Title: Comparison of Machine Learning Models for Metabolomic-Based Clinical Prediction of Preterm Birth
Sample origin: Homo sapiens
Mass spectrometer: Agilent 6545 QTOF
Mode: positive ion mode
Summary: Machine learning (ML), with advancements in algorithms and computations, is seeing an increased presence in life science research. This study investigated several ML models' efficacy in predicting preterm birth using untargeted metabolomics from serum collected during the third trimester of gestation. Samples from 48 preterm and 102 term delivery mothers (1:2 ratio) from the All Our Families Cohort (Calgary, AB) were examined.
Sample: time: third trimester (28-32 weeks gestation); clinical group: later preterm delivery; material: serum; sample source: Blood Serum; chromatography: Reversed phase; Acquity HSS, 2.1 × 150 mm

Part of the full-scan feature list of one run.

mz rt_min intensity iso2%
494.565 12.23 6.7e3 5
361.167 12.36 2.1e4 28
184.986 12.41 6.3e3 -
143.959 12.44 3.5e3 -
682.363 12.45 1.6e4 4
659.287 12.47 1.5e4 5
337.166 12.48 1.9e4 29
727.274 12.48 3.6e3 -
522.596 12.53 1.7e4 -
550.628 12.86 1.4e4 5
561.412 12.96 7.9e3 -
90.976 12.97 3.7e3 -
563.428 12.97 3.2e4 4
585.409 12.97 8.1e3 6
226.952 12.98 5.3e3 -
563.427 13.13 5.2e3 -
380.208 13.13 3.8e3 -
144.982 13.76 8.2e3 -
423.251 14.08 1.5e4 28
146.981 14.35 3.8e3 -
585.269 14.55 3.8e3 -
338.341 14.67 8.5e3 -
145.955 14.73 4.6e3 -
99.969 14.75 6.1e3 -
284.910 14.75 3.8e3 -
184.986 14.75 3.0e4 31
143.959 14.75 1.5e4 -
243.884 14.75 6.1e3 -
70.991 14.75 5.0e3 -
90.507 14.76 2.8e4 -
91.505 14.76 1.1e4 -
201.976 14.76 2.0e4 33
98.962 14.76 1.6e4 -
69.994 14.76 1.2e4 -
100.957 14.76 5.3e3 -
140.995 14.76 4.3e3 -
139.988 14.76 4.3e3 -
160.949 14.76 4.2e3 -
114.956 14.77 4.8e3 -
